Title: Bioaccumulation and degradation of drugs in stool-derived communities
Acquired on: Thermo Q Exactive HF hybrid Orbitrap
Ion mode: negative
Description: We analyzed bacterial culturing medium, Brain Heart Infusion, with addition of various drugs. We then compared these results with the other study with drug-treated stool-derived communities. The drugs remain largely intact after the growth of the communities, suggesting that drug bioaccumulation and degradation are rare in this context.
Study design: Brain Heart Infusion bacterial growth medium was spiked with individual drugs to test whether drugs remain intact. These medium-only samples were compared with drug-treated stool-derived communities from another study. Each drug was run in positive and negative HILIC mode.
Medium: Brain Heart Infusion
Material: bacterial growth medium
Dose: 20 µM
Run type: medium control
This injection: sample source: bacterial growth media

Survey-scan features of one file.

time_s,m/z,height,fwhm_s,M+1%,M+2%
104,263.071,7.1e5,4,-,-
104,354.106,7.0e5,6,-,-
104,262.039,5.4e5,5,-,-
104,370.101,4.1e5,3,-,-
104,402.128,3.1e5,2,-,-
104,435.119,3.1e5,2,-,-
104,204.981,2.8e5,4,-,-
104,335.111,2.8e5,2,-,-
104,100.003,2.1e5,8,-,-
104,331.022,1.9e5,8,-,-
104,281.026,1.7e5,7,-,-
104,412.228,1.6e5,5,-,-
104,490.195,1.5e5,4,-,-
104,217.012,1.5e5,7,-,-
104,132.029,1.5e5,12,-,-
104,337.030,1.4e5,3,-,-
104,281.088,1.2e6,6,-,-
104,169.098,6.2e5,4,-,-
104,476.179,5.8e5,3,-,-
104,366.014,5.1e5,5,-,-
104,103.003,4.2e5,7,-,-
104,471.185,3.4e5,3,-,-
104,542.176,3.0e5,3,-,-
104,358.198,2.7e5,5,-,-
104,292.083,2.6e5,3,-,-
104,412.020,2.6e5,5,-,-
104,299.016,2.3e5,11,-,-
104,78.274,1.5e5,4,-,-
104,78.275,1.5e5,3,-,-
104,407.018,1.5e5,4,-,-
105,78.025,1.0e6,4,-,-
105,188.002,1.0e6,5,-,-
105,78.023,9.2e5,4,-,-
105,408.117,3.7e5,4,-,-
105,488.179,2.8e5,3,-,-
105,349.075,2.7e5,5,-,-
105,220.065,2.5e5,4,-,-
105,310.550,2.4e5,3,-,-
105,313.651,2.2e5,3,-,-
105,255.026,1.5e5,4,-,-
105,159.007,1.4e5,4,-,-
105,441.199,1.4e5,3,-,-
105,313.013,1.3e5,5,-,-
105,61.987,8.1e5,4,-,-
105,155.082,7.6e5,3,-,-
105,383.132,7.1e5,6,-,-
105,329.135,5.9e5,5,14,-
105,136.991,5.0e5,6,-,-
105,167.082,4.7e5,3,-,-
105,139.051,4.2e5,3,-,-
105,540.176,3.5e5,4,-,-
105,141.019,3.5e5,4,-,-
105,267.060,3.4e5,4,-,-
105,200.069,2.8e5,3,-,-
105,475.159,2.6e5,3,-,-
105,116.542,2.3e5,3,-,-
105,127.050,2.2e5,3,-,-
105,201.034,1.9e5,4,-,-
105,235.082,1.4e5,7,-,-
105,310.997,1.4e5,4,-,-
105,317.007,1.4e5,4,-,-
105,116.544,1.3e5,2,-,-
105,130.992,1.3e5,6,-,-
105,512.157,8.2e5,3,19,-
105,298.997,6.2e5,4,-,-
105,458.146,5.6e5,3,-,-
105,201.088,5.4e5,5,-,-
105,399.152,4.8e5,3,-,-
105,364.067,3.9e5,3,-,-
105,421.134,3.2e5,3,-,-
105,526.227,3.1e5,3,-,-
105,411.153,3.0e5,3,-,-
105,146.045,2.4e5,25,-,-
105,495.131,1.8e5,3,-,-
105,453.072,1.8e5,2,-,-
105,433.134,1.7e5,3,-,-
105,247.039,1.6e5,3,-,-
105,617.229,1.5e5,8,-,-
105,391.130,1.2e5,2,-,-
105,174.022,1.2e5,11,-,-
106,541.172,1.3e6,3,-,-
106,321.109,8.7e5,2,-,-
106,191.049,8.5e5,3,-,-
106,411.225,4.0e5,6,-,-
106,474.094,3.6e5,3,-,-
106,263.104,2.4e5,4,-,-
106,317.978,2.3e5,4,-,-
106,413.168,2.0e5,3,-,-
106,299.125,1.8e5,5,-,-
106,190.072,1.8e5,3,-,-
106,382.162,1.7e5,3,-,-
106,187.018,1.6e5,5,-,-
106,267.010,1.5e5,7,-,-
106,244.130,1.4e5,5,-,-
106,404.088,1.3e5,3,-,-
106,97.029,1.3e5,3,-,-
106,291.099,7.6e5,3,-,-
106,148.043,7.2e5,5,-,-
106,362.092,3.3e5,6,-,-
106,305.042,2.8e5,3,-,-
106,202.018,2.3e5,3,-,-
106,373.123,1.5e5,4,-,-
107,358.144,3.2e5,6,-,-
107,141.019,3.1e5,3,-,-
107,192.033,1.5e5,4,-,-
107,159.046,1.4e5,2,-,-
108,290.115,5.6e5,3,17,-
108,336.120,2.0e5,3,-,-
108,328.188,8.5e5,7,23,-
108,348.178,6.8e5,3,13,-
108,162.041,4.4e5,3,-,-
108,356.122,4.1e5,5,14,-
108,75.008,3.4e5,3,-,-
108,360.178,3.3e5,3,19,-
108,318.045,1.6e5,4,-,-
108,333.094,1.6e5,2,-,-
108,362.194,2.3e5,3,-,-
108,338.110,1.8e5,3,-,-
109,165.078,6.2e5,3,-,-
109,250.057,3.4e5,3,20,-
109,204.051,2.4e5,3,-,-
109,114.019,2.1e5,3,-,-
109,294.028,2.0e5,4,-,-
109,211.083,1.6e5,4,-,-
109,404.183,1.3e5,3,31,-
109,262.091,1.7e5,3,-,-
109,282.156,1.3e5,3,-,-
109,317.135,1.3e5,6,-,-
110,146.938,1.1e6,44,-,-
110,186.113,9.4e5,6,11,-
110,309.101,2.1e5,3,-,-
110,350.143,2.1e5,3,-,-
110,212.104,1.5e5,3,-,-
110,143.045,1.0e6,4,6,-
110,342.106,6.7e5,3,14,-
110,245.078,6.0e5,3,-,-
110,102.948,2.1e5,8,-,-
110,169.061,1.8e5,4,-,-
110,224.114,1.8e5,3,-,-
110,173.104,1.3e5,9,-,-
110,330.078,1.3e5,3,-,-
111,241.083,5.9e5,4,-,-
111,319.078,2.7e5,3,-,-
111,425.241,1.1e6,9,26,4
111,184.061,7.7e5,4,8,-
111,298.055,1.6e5,3,-,-
111,405.115,1.3e5,3,-,-
111,745.358,7.6e5,5,45,12
111,215.049,3.7e5,3,-,-
111,313.114,3.0e5,4,-,-
112,99.044,4.4e5,5,-,-
112,261.088,2.6e5,4,-,-
112,245.114,2.5e5,4,-,-
112,154.062,2.1e5,3,-,-
112,191.997,1.3e5,4,-,-
112,508.278,1.3e5,4,-,-
112,209.104,2.1e5,3,-,-
112,174.933,1.6e5,4,-,-
112,485.262,1.6e5,5,32,-
112,323.098,1.6e5,3,-,-
112,187.042,1.5e5,5,-,-
112,197.056,1.3e5,7,-,-
113,101.024,8.1e5,5,-,-
113,275.039,5.0e5,4,-,-
113,600.251,1.4e6,8,-,-
113,229.119,5.1e5,9,10,-
113,200.056,2.9e5,4,-,-
113,216.087,1.9e5,6,-,-
113,132.867,1.7e5,3,-,-
113,474.210,1.3e5,3,-,-
114,437.157,1.8e5,3,-,-
114,376.224,1.7e5,5,-,-
114,353.110,1.4e5,2,-,-
114,455.167,1.3e5,4,-,-
114,356.256,1.1e6,4,19,-
114,191.002,1.1e6,3,5,-
114,124.062,8.7e5,3,-,-
114,164.057,6.8e5,3,-,-
114,389.097,4.9e5,3,19,-
114,375.152,3.4e5,4,-,-
114,338.100,2.1e5,3,-,-
114,326.092,1.6e5,3,-,-
114,366.131,1.5e5,2,-,-
114,566.227,1.5e5,2,-,-
114,470.249,1.4e5,3,-,-
114,311.081,1.3e5,4,-,-
114,567.210,1.3e5,2,-,-
114,336.120,1.1e6,3,18,-
114,588.269,6.7e5,3,28,-
114,551.216,5.9e5,2,26,-
114,426.150,5.5e5,4,16,-
114,601.254,5.1e5,8,22,-
114,348.133,4.7e5,4,16,31
114,209.049,3.9e5,3,-,-
114,519.210,2.6e5,3,-,-
114,419.113,1.3e5,3,-,-
115,271.145,4.7e5,2,-,-
115,518.226,4.5e5,3,30,-
115,464.190,2.1e5,2,-,-
115,514.198,1.8e5,3,-,-
